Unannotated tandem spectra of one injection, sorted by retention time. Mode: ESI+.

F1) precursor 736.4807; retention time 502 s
103.0431 21
117.0961 110
157.1259 19
175.1368 69
186.1267 22
233.1790 42
313.2016 30
331.2126 23
389.2545 35
429.2843 19
447.2958 33
463.2507 26
505.3342 28
521.2955 24
579.3345 24
637.3734 24
695.4232 22
736.4796 999

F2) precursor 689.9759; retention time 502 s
103.0419 292
115.0793 213
117.0961 999
157.1097 311
157.1277 253
175.1362 436
186.1273 210
233.1771 205
313.2033 210
375.2039 347
389.2571 340
433.2460 286
447.2922 260
491.2881 236
549.3276 248
607.3714 209
630.0812 188
665.4110 190

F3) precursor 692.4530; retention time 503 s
81.0369 26
103.0433 35
117.0963 63
157.1240 21
175.1355 35
186.1278 25
233.1786 16
255.1618 18
375.2025 29
389.2535 29
433.2432 24
447.2946 19
491.2840 27
607.3683 34
663.4385 17
665.4061 32
666.4172 19
692.4524 999

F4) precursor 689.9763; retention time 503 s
99.0858 236
103.0445 342
115.0802 215
117.0953 999
157.1080 236
157.1258 225
175.1376 775
186.1284 513
233.1788 498
371.2391 239
375.2024 335
389.2461 223
433.2420 551
491.2810 278
549.3286 489
607.3726 425
663.4485 249
665.4088 323

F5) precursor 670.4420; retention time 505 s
87.0509 20
99.0857 19
115.0814 21
117.0959 47
175.1365 41
233.1792 17
313.2043 20
331.2112 19
389.2195 33
389.2516 23
447.2584 17
447.2887 23
505.3023 19
563.3383 28
621.3914 26
641.4352 54
641.9440 34
670.4398 999

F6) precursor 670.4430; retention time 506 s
89.0659 15
115.0806 14
117.0601 16
117.0959 48
175.1371 36
233.1776 17
255.1591 13
313.1998 33
389.2173 19
389.2568 21
447.2532 19
447.2992 26
505.3279 17
563.3584 13
621.3889 21
641.4416 31
641.9362 28
670.4405 999

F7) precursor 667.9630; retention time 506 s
99.0870 186
117.0598 244
117.0959 999
157.1097 175
175.1374 555
233.1790 229
389.2190 240
389.2454 237
447.2612 300
505.2986 303
563.3383 211
621.3838 205
641.4339 280
641.9326 245
664.7659 512
665.0977 585
665.4354 604
665.7712 301

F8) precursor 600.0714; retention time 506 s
115.0786 520
117.0959 999
133.0888 467
166.0941 352
175.1355 968
313.2013 819
331.2166 417
389.2573 360
447.2949 861
505.3340 827
513.3124 371
539.3063 375
542.3406 509
563.3840 490
596.7199 471
597.3544 444
597.4088 387
598.3527 578

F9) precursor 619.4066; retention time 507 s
109.1078 55
117.0965 151
131.0769 92
175.1386 78
189.1166 49
389.2558 48
505.3338 65
561.7174 74
583.3957 568
583.8961 213
584.3977 106
616.0640 573
616.4017 577
616.7356 271
617.0723 123
617.3958 74
617.4416 139
619.4025 999

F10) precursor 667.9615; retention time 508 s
99.0840 260
117.0598 331
117.0953 926
157.1287 224
175.1358 370
389.2169 245
389.2522 250
447.2621 338
505.2977 233
505.3314 217
622.3906 201
641.4335 358
641.9484 197
664.4577 236
664.7690 952
665.0975 999
665.4339 875
665.7714 492

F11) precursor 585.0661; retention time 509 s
117.0944 689
133.0906 463
145.0883 569
175.1351 303
313.2022 353
389.2535 999
433.2718 313
437.2367 470
447.2881 446
491.3064 296
503.3141 286
505.3317 350
549.8499 323
553.3211 766
563.3842 340
578.3631 293
581.7021 350
582.3822 330

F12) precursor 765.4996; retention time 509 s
103.0445 29
115.0803 32
117.0959 63
157.1262 37
175.1379 60
186.1282 42
215.1485 26
233.1779 28
313.2006 26
389.2515 31
405.2108 24
447.2955 38
505.3367 25
579.3387 23
637.3781 30
695.4197 37
753.4567 29
765.5009 999

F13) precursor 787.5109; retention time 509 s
87.0484 25
115.0808 32
117.0961 91
157.1076 52
157.1264 41
158.0791 51
175.1352 74
186.1275 42
233.1803 31
313.2008 29
389.2529 40
447.2975 37
505.3358 30
507.2785 32
623.3683 28
681.4050 30
739.4427 31
787.5153 999

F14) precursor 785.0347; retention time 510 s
115.0805 245
117.0955 999
157.1083 227
157.1259 320
175.1363 602
186.1294 388
215.1526 198
233.1747 187
313.1995 251
389.2542 278
391.1988 180
565.3239 196
623.3657 236
681.4001 219
739.4453 275
781.0227 300
781.5280 583
782.0267 229

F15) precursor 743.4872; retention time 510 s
103.0432 25
117.0951 52
157.1076 24
175.1378 57
186.1272 20
233.1788 17
313.2039 29
371.2452 20
389.2530 44
419.2302 26
447.2950 20
477.2667 29
505.3347 29
535.3123 34
593.3556 20
651.3900 20
709.4387 29
743.4874 999

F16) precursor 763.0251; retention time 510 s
99.0861 480
103.0433 227
115.0790 390
117.0952 999
157.1065 278
157.1268 408
175.1366 688
186.1266 457
233.1785 438
405.2105 245
447.2911 382
463.2537 232
505.3500 209
579.3385 354
637.3772 293
695.4180 319
753.4661 329
759.5172 314

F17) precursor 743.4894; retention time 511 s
87.0493 26
99.0845 25
117.0955 55
157.1068 23
175.1365 52
186.1294 34
233.1782 38
361.1870 24
389.2541 39
419.2297 32
447.2900 21
477.2686 25
535.3082 29
593.3493 21
621.4211 21
651.4000 21
709.4357 31
743.4862 999

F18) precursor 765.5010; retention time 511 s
99.0844 26
103.0447 38
117.0957 98
157.1058 24
157.1275 48
175.1362 67
186.1284 39
233.1790 50
313.2037 28
389.2536 35
405.2127 33
447.2940 42
463.2540 29
579.3377 38
637.3782 32
695.4221 45
753.4599 29
765.5003 999

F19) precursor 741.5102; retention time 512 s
99.0859 405
103.0442 594
117.0958 999
175.1372 973
186.1290 342
205.1112 345
233.1778 562
313.1985 352
389.2505 581
419.2293 452
447.2921 516
477.2644 340
505.3337 284
535.3125 289
593.3533 409
651.3900 394
709.4314 425
737.9937 253

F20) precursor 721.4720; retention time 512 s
99.0851 29
103.0429 21
117.0956 85
157.1082 24
175.1378 34
186.1270 19
233.1771 19
313.2001 20
331.2147 19
375.1986 25
389.2512 29
433.2397 25
447.2930 29
491.2831 21
505.3344 30
549.3240 20
665.4059 31
721.4733 999

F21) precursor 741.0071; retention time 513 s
87.0491 358
103.0447 448
108.0914 311
115.0810 401
117.0969 999
157.1064 374
157.1260 367
175.1371 720
186.1291 439
233.1783 306
361.1906 324
389.2549 443
419.2334 331
447.2936 516
593.3552 368
709.4337 377
736.9948 321
737.4924 559

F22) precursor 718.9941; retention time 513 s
103.0437 308
115.0788 338
117.0954 999
157.1084 230
157.1259 358
161.0851 249
175.1373 739
186.1297 277
233.1788 360
313.2048 300
331.2116 222
389.2539 376
433.2446 212
447.2936 453
491.2899 282
607.3656 239
665.4083 250
715.4825 234

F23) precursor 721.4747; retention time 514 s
103.0438 40
115.0803 24
117.0958 70
157.1082 27
175.1369 27
186.1280 25
233.1777 18
313.2003 27
331.2111 19
389.2592 31
433.2405 33
447.2956 34
491.2822 33
549.3237 28
607.3630 29
665.4104 30
692.4692 22
721.4731 999

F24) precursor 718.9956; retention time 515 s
99.0854 367
103.0445 389
108.0902 246
117.0959 999
157.1082 359
175.1364 816
186.1309 239
233.1767 595
375.2040 198
433.2418 301
447.2955 473
448.2972 218
491.2807 414
549.3253 271
563.3694 208
607.3683 279
665.4084 318
715.4678 220

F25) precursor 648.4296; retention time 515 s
115.0778 50
117.0951 155
133.0914 68
157.1215 48
175.1354 94
233.1794 56
273.1859 47
371.2426 61
389.2552 85
447.2942 106
505.3330 85
590.7222 60
591.3910 67
612.4135 297
612.9209 136
613.4185 156
645.3990 60
648.4286 999

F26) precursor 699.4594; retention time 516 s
117.0955 74
133.0896 27
157.1262 41
175.1356 43
177.1132 32
186.1295 25
306.2826 25
389.2226 34
389.2516 56
447.2840 26
505.2989 31
505.3342 34
563.3442 35
621.3826 30
670.4547 33
679.4239 39
697.4158 36
699.4609 999

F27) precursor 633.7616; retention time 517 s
117.0958 732
133.0896 392
144.0811 342
157.1071 260
175.1361 862
233.1795 472
313.1990 535
361.2060 262
389.2579 582
390.2295 361
447.2960 999
505.3271 571
525.2980 313
563.3817 474
621.4162 279
630.4083 359
630.7397 520
631.3973 323

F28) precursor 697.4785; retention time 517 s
87.0493 247
99.0863 307
115.0791 244
117.0602 374
117.0959 999
157.1250 274
175.1357 495
233.1776 273
313.1981 268
331.2112 268
389.2239 298
389.2456 377
447.2555 468
505.2973 382
563.3397 322
621.3832 256
639.4222 251
670.4558 333

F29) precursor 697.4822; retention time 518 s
99.0859 303
117.0584 200
117.0958 999
133.0888 203
157.1296 262
175.1363 676
177.1162 198
233.1786 368
313.1996 256
389.2232 409
447.2572 376
505.2965 226
505.3354 214
563.3428 354
621.4070 199
670.4549 232
670.9573 256
679.4229 359

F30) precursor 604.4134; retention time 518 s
117.0964 999
133.0900 445
175.1357 629
233.1784 337
291.2193 322
389.2543 994
447.2912 817
462.2796 287
491.3105 327
495.2773 307
503.3263 297
505.3344 367
549.3455 287
553.3159 367
563.3839 327
601.0497 360
601.3580 370
601.3887 410

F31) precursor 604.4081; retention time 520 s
115.0803 348
117.0949 871
133.0913 379
157.1062 379
175.1357 604
233.1782 357
313.2009 517
331.2137 363
389.2511 789
429.2897 388
437.2374 463
447.2931 999
462.2886 354
505.3242 363
553.3323 335
601.0461 974
601.3914 796
604.4161 457

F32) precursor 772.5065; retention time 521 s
99.0866 26
103.0433 30
117.0956 83
157.1066 42
157.1254 32
175.1365 47
186.1280 47
233.1763 34
331.2118 29
389.2520 34
419.2295 27
477.2659 30
505.3359 36
593.3496 36
651.3871 31
709.4299 33
767.4777 42
772.5070 999

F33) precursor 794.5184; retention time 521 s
99.0847 29
115.0798 34
117.0956 99
157.1084 51
175.1355 69
186.1283 56
233.1781 53
347.1726 32
389.2525 39
405.2118 28
447.2908 47
505.3322 38
521.2908 30
563.3765 27
637.3777 31
753.4605 30
791.5004 27
794.5186 999

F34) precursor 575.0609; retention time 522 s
99.0865 242
117.0964 999
175.1357 553
313.2004 366
327.2002 274
331.2077 473
349.1862 369
389.2498 892
418.2505 239
447.2960 369
447.7762 232
487.3267 277
505.3280 819
523.3104 257
563.3726 294
572.0322 244
573.3575 421
573.4330 439

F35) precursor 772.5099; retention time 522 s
99.0852 24
103.0435 22
117.0956 65
157.1080 29
157.1265 21
175.1366 47
186.1269 32
233.1776 27
389.2519 42
419.2306 24
447.2997 44
477.2698 31
505.3362 36
563.3787 27
593.3546 24
651.3953 22
709.4424 37
772.5090 999

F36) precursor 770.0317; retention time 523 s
99.0849 332
103.0442 410
108.0912 345
115.0814 339
117.0961 999
157.1263 269
175.1367 973
233.1764 427
389.2547 424
419.2266 361
447.2929 474
505.3343 284
535.3115 356
563.3766 282
593.3499 359
651.3954 349
709.4404 362
767.4772 330

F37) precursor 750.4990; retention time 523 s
117.0953 75
157.1275 26
175.1367 51
233.1784 35
389.2536 35
433.2395 21
447.2917 33
491.2829 31
505.3377 23
549.3245 22
607.3710 22
665.4083 25
723.4481 26
747.4835 87
747.8232 75
748.1591 66
748.4938 33
750.4953 999

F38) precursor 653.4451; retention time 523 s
99.0845 621
115.0812 557
117.0956 999
133.0907 735
157.1267 439
175.1368 856
177.1199 442
233.1788 564
331.2095 532
389.2529 485
463.2867 489
477.3040 453
505.3345 703
506.3244 435
595.7369 942
596.0622 428
650.0864 535
650.4346 735

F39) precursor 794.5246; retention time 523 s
99.0849 28
103.0438 33
115.0796 39
117.0953 78
157.1087 45
157.1269 42
175.1374 81
186.1290 48
233.1800 41
313.2000 45
389.2589 32
447.3063 33
463.2579 29
505.3339 36
563.3764 31
695.4178 41
753.4638 32
794.5220 999

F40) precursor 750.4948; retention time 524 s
99.0850 29
117.0951 68
175.1377 64
186.1285 25
233.1782 34
389.2545 43
447.2921 31
491.2854 26
505.3363 32
549.3224 32
607.3706 37
665.4075 35
723.4512 43
747.4876 107
747.8201 86
748.1545 78
748.4879 41
750.4951 999

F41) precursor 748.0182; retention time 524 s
87.0491 389
103.0441 534
117.0952 958
157.1264 411
175.1363 999
233.1785 609
375.1994 486
447.2938 458
491.2845 337
505.3358 401
549.3279 338
607.3648 444
665.4102 482
688.1252 422
723.4552 513
744.8480 599
745.1853 868
745.5255 428

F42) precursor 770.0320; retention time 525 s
87.0486 347
99.0870 416
115.0804 366
117.0962 694
157.1071 469
157.1273 427
175.1368 867
186.1270 349
233.1785 669
291.2214 399
389.2538 703
535.3104 486
563.3822 395
651.3947 353
766.5198 999
767.0215 574
767.4773 458
768.4581 338

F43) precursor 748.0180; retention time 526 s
99.0852 291
115.0797 523
117.0960 999
157.1268 483
175.1358 679
233.1775 305
389.2536 333
433.2429 367
447.2939 483
491.2765 306
549.3216 253
607.3688 432
665.4125 326
744.5104 372
744.8481 948
745.1823 926
745.5128 869
745.8541 428

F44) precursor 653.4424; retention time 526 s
115.0810 406
117.0955 999
133.0906 581
157.1237 284
175.1358 654
177.1155 349
233.1789 283
313.1996 293
331.2094 259
389.2554 595
447.2969 468
487.3237 255
505.3337 338
563.3720 470
583.3314 330
641.3713 317
650.0876 291
651.4194 324

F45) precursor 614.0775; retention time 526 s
115.0785 94
117.0947 221
175.1371 184
233.1756 130
331.2090 90
389.2506 185
407.1908 107
447.2543 89
447.2948 161
465.2324 112
505.3379 137
596.3883 94
610.7313 730
611.0685 999
611.3961 457
611.7370 284
612.0716 132
612.3964 107

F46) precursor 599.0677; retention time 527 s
103.0451 167
117.0941 426
157.1280 164
175.1353 260
363.1695 219
371.2388 164
389.2539 397
390.2548 205
447.2877 250
448.2987 145
479.2508 188
505.3297 235
563.3843 256
595.3373 178
596.0589 754
596.3888 999
596.7266 758
597.0574 157

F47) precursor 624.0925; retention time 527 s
87.0502 208
89.0652 221
115.0788 240
117.0965 767
133.0905 333
157.1271 244
175.1379 488
313.2036 280
389.2522 414
433.2635 236
437.2362 245
447.2927 568
491.3098 227
495.2802 303
505.3313 304
611.3650 265
621.4156 389
622.0303 999

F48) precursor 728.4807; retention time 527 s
99.0853 29
115.0795 19
117.0595 26
117.0953 69
157.1281 38
175.1368 54
186.1213 26
233.1779 38
313.2059 20
371.2417 21
389.2185 21
389.2567 38
447.2590 46
505.2998 24
505.3384 31
563.3336 22
621.3851 27
728.4822 999

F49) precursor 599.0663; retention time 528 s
117.0948 359
133.0907 121
175.1355 315
177.1140 136
363.1651 129
371.2496 104
389.2536 230
390.2534 107
421.1985 114
447.2913 172
505.3387 203
563.3804 116
595.3364 101
596.0555 852
596.3937 999
596.7286 525
597.0590 338
597.3942 123

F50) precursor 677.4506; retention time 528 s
99.0847 87
117.0953 163
157.1277 71
175.1370 134
177.1144 70
389.2482 101
447.2876 82
487.3233 76
505.3330 66
621.4285 80
641.4332 230
641.9441 160
642.4406 84
674.1088 140
674.4499 184
674.7780 133
675.1112 113
677.4445 999

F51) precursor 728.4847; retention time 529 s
99.0870 35
115.0816 25
117.0599 24
117.0955 71
175.1378 42
186.1286 20
233.1792 22
331.2127 29
389.2158 31
389.2541 55
447.2891 45
505.2979 27
505.3280 31
563.3467 37
621.4081 33
679.4277 26
699.4846 27
728.4826 999

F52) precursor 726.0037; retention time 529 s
99.0851 423
115.0798 344
117.0957 999
133.0900 344
157.1266 628
175.1370 731
186.1270 351
233.1779 646
331.2146 353
389.2540 727
447.2909 477
505.3109 418
563.3503 587
621.3849 589
679.4389 390
680.4373 376
703.4615 396
723.1268 472

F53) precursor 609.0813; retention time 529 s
115.0792 545
117.0961 962
175.1357 999
177.1171 369
255.1621 237
313.2006 269
331.2146 332
389.2528 610
393.2088 290
447.2960 837
469.2999 317
498.3005 230
505.3309 879
563.3767 605
567.3378 422
605.7230 366
606.0557 401
606.3935 243

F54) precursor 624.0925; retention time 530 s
115.0799 326
117.0953 518
133.0896 533
175.1367 591
313.2069 292
371.2446 334
389.2505 449
437.2355 389
447.2957 513
505.3368 500
520.3321 248
553.3188 282
563.3768 408
611.3639 440
620.4076 428
620.7443 456
621.4149 518
622.0275 999

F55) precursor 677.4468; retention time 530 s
117.0965 214
133.0911 127
175.1376 96
177.1188 63
186.1280 72
233.1802 59
563.3777 60
619.4171 65
621.4088 68
641.4370 235
641.9376 140
654.7565 65
674.1076 861
674.4417 999
674.7786 763
675.1068 250
675.4393 102
677.4496 696

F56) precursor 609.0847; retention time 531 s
99.0843 289
115.0803 406
117.0948 990
133.0905 517
157.1254 260
175.1356 441
331.2115 470
371.2471 274
389.2518 894
393.2172 343
447.2974 999
451.2589 290
469.2927 406
505.3412 450
563.3778 380
567.3375 463
605.7236 390
606.0574 566

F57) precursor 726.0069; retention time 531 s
99.0831 483
115.0826 348
117.0588 606
117.0942 913
157.1275 426
175.1376 999
186.1272 481
233.1781 625
313.2018 483
389.2568 374
447.2943 445
505.3388 539
679.4409 342
699.4796 525
703.8026 353
722.4909 865
722.9958 718
723.1337 342

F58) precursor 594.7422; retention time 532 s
117.0953 564
133.0902 600
144.0800 252
175.1347 406
313.1986 314
331.2156 297
349.1852 519
371.2391 428
389.2466 861
447.2914 999
505.3340 812
523.3123 268
563.3715 455
581.3456 518
591.3902 426
591.7244 417
592.1365 386
592.3875 343

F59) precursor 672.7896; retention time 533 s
89.0645 64
99.0873 71
115.0806 89
117.0965 100
133.0909 158
175.1361 95
313.2046 62
389.2526 56
432.2700 64
447.2931 79
579.3692 68
614.7349 62
669.4485 234
669.7665 63
669.9479 193
670.1053 58
670.4594 999
670.9576 748

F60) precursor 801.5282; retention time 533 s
99.0854 43
117.0954 66
157.1071 44
157.1243 31
175.1369 58
186.1275 44
205.1125 28
389.2531 50
447.2908 34
477.2685 31
505.3339 25
535.3060 28
563.3752 38
593.3528 34
651.3930 40
709.4327 43
767.4832 39
801.5285 999

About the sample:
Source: Mus musculus
MS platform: impact
Study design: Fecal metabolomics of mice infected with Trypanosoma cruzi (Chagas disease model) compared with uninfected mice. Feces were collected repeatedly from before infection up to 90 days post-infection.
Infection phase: post
Time: day 7 post-infection
Extract: 50% methanol
Health: Chagas disease (infected)
Material: feces
Latitude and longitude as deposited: 32.84 N, 117.26 W
Treatment: Trypanosoma cruzi infection (CL+Luc)
Method: LC-MS C18 positive ESI, maXis Impact
